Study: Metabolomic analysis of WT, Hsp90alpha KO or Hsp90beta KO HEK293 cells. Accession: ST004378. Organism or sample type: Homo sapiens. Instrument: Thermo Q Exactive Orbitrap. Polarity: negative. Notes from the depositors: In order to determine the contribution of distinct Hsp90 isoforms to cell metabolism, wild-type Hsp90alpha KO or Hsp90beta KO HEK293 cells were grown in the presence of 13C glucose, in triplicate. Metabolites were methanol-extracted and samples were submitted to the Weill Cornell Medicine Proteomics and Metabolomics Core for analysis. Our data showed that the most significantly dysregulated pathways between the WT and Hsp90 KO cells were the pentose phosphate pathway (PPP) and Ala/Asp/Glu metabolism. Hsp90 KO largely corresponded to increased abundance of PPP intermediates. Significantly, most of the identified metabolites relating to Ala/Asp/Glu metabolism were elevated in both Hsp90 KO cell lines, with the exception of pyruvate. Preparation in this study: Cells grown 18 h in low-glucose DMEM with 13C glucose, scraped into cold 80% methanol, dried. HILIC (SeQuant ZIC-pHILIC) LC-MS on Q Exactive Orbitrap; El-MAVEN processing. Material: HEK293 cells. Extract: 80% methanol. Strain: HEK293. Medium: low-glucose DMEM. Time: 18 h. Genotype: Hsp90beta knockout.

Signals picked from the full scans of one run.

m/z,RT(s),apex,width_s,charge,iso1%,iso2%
141.017,37,1.8e6,15,-,-,-
112.986,48,8.8e5,5,-,-,-
138.020,53,2.6e6,67,-,-,-
141.017,54,1.9e6,15,-,-,-
141.017,64,2.0e6,8,-,-,-
141.017,88,2.1e6,27,-,-,-
112.986,96,9.0e5,8,-,-,-
141.017,99,2.2e6,8,-,-,-
403.306,106,8.2e5,15,1,25,4
417.322,107,1.6e7,15,1,25,4
393.278,107,1.2e6,15,1,22,30
365.246,107,6.4e5,16,1,19,40
389.291,109,1.0e7,15,1,23,3
265.148,111,8.5e5,11,1,13,5
283.264,112,9.9e6,18,1,20,2
138.020,116,2.7e6,46,-,-,-
141.017,116,2.4e6,21,-,-,-
255.233,117,2.7e7,16,1,17,1
227.202,121,6.1e5,16,1,14,-
257.176,125,7.7e5,15,1,17,-
88.004,130,6.0e5,278,-,-,-
141.017,144,2.5e6,25,-,-,-
138.020,148,2.5e6,20,-,-,-
141.017,148,2.5e6,20,-,-,-
143.108,170,1.0e6,31,1,8,-
141.017,179,2.6e6,15,-,-,-
141.017,196,2.7e6,25,-,-,-
130.059,196,7.2e5,13,-,-,-
138.020,197,2.6e6,113,-,-,-
129.056,200,1.2e7,48,-,-,-
168.066,232,4.0e6,20,1,9,1
115.040,252,2.2e6,34,1,5,-
111.020,262,1.1e6,21,1,5,-
141.017,273,2.6e6,34,-,-,-
190.054,299,2.2e6,21,1,8,7
112.052,327,2.1e6,17,1,5,-
129.056,333,7.7e5,73,-,-,-
73.029,345,6.9e5,27,-,-,-
85.029,348,2.1e6,8,-,-,-
85.029,352,2.3e6,15,1,5,-
